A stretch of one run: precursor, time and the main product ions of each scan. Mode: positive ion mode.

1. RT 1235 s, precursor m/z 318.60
105.069/0.488
107.082/0.761
119.082/0.734
119.087/0.733
133.098/0.493
135.078/0.541
143.085/0.595
145.097/0.637
147.078/0.481
157.097/0.501
157.103/0.495
159.078/0.512
159.113/0.559
183.114/0.495
189.089/0.472
197.093/0.496
209.132/0.593
313.141/0.490
313.175/0.583
315.151/0.713
315.161/1.000
315.196/0.479

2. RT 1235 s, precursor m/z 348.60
105.068/0.662
107.085/0.702
119.084/0.952
121.101/0.737
131.081/0.747
133.098/0.703
133.103/0.641
135.078/0.768
143.085/0.653
145.099/0.789
149.094/0.572
157.099/1.000
159.113/0.632
161.094/0.686
171.115/0.643
173.093/0.568
187.110/0.794
197.132/0.585
199.110/0.605
213.122/0.677
267.137/0.625
329.171/0.636

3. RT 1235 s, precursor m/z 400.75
105.068/0.750
107.083/0.808
109.064/0.698
119.084/0.749
121.099/0.875
133.099/0.659
135.081/0.607
145.099/1.000
149.092/0.602
149.095/0.606
157.099/0.623
171.115/0.784
173.095/0.693
199.110/0.731
213.126/0.620
375.186/0.756
375.197/0.626
381.203/0.604
383.177/0.703
387.172/0.760
387.188/0.625
389.194/0.599

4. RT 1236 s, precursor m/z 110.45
51.022/0.136
55.052/0.115
55.934/1.000
56.941/0.182
57.934/0.409
58.064/0.936
59.072/0.330
59.929/0.129
62.928/0.199
65.036/0.139
65.038/0.170
67.051/0.077
67.054/0.084
71.927/0.109
72.936/0.424
77.037/0.331
79.054/0.130
81.937/0.838
91.051/0.202
91.054/0.249
105.066/0.103
105.069/0.092

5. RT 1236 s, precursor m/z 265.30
105.066/0.782
105.069/0.805
107.083/0.517
119.081/0.512
119.084/0.730
129.067/0.439
129.070/0.508
131.084/1.000
133.098/0.533
133.101/0.526
143.082/0.855
145.097/0.839
155.082/0.751
155.085/0.462
157.097/0.754
157.101/0.628
159.113/0.464
159.117/0.494
169.099/0.522
171.113/0.546
171.117/0.534
173.093/0.453

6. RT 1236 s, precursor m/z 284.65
81.067/0.415
91.052/0.401
105.066/0.416
105.069/0.473
107.082/0.363
119.085/0.467
131.084/1.000
133.099/0.438
143.080/0.401
143.085/0.442
145.096/0.443
145.099/0.421
157.099/0.438
159.113/0.459
171.113/0.379
189.126/0.372
217.986/0.866
217.991/0.861
219.985/0.487
219.989/0.432
233.011/0.771
235.009/0.489

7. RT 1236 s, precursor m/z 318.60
91.052/0.894
105.068/0.958
109.064/0.682
119.085/0.865
121.101/0.666
131.084/0.731
133.098/0.817
135.079/0.771
145.096/0.681
145.101/0.915
157.101/0.809
161.094/0.784
187.108/0.749
195.117/0.785
199.106/0.745
199.110/0.686
201.128/0.667
209.128/0.750
211.108/0.685
315.156/0.753
315.163/1.000
315.188/0.808

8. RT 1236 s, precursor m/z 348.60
105.068/0.688
107.083/0.852
119.082/0.983
121.101/0.844
123.080/0.763
131.086/0.753
133.099/0.922
135.078/0.880
143.085/0.729
145.097/1.000
145.101/0.866
157.103/0.886
161.094/0.881
161.097/0.629
171.113/0.629
173.093/0.743
173.130/0.737
185.095/0.688
187.109/0.681
197.130/0.623
199.110/0.771
331.186/0.700

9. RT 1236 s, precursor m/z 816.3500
641.248/0.244
645.283/0.287
649.301/0.256
657.166/0.237
657.177/0.493
657.184/1.000
657.199/0.792
657.206/0.477
657.220/0.313
657.227/0.243
658.174/0.304
658.181/0.375
658.207/0.403
658.214/0.289
659.190/0.238
670.317/0.326
671.292/0.245
673.363/0.274
675.295/0.269
725.357/0.290
745.363/0.248
749.343/0.249

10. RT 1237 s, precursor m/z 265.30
105.069/0.870
107.082/0.539
119.084/1.000
128.059/0.454
129.067/0.708
131.084/0.914
133.098/0.463
133.101/0.471
142.074/0.485
143.082/0.796
145.097/0.801
155.082/0.626
155.087/0.460
157.101/0.829
159.111/0.442
167.084/0.465
169.097/0.608
169.101/0.596
171.113/0.579
173.097/0.549
183.112/0.484
183.116/0.452

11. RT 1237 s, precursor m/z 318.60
91.054/0.879
105.068/0.869
107.083/1.000
119.084/0.984
121.099/0.633
121.102/0.624
129.067/0.650
131.084/0.633
131.087/0.770
133.099/0.747
143.084/0.670
145.101/0.898
157.097/0.738
159.076/0.626
171.113/0.986
173.098/0.638
185.131/0.636
187.109/0.924
197.130/0.634
229.125/0.675
229.130/0.622
313.180/0.682

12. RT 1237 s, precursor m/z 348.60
105.068/0.855
107.085/0.810
109.062/0.689
109.099/0.680
119.082/0.959
119.088/0.664
131.081/0.701
131.086/0.942
133.101/1.000
135.078/0.822
143.084/0.662
145.099/0.964
147.076/0.703
157.101/0.697
159.115/0.901
161.094/0.714
171.115/0.674
173.095/0.645
187.109/0.677
197.130/0.707
329.176/0.748
331.186/0.637

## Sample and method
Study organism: Water
Method: in-house method, reversed-phase LC-HRMS
Material: river water passive sampler extract
Keywords: Network
MassIVE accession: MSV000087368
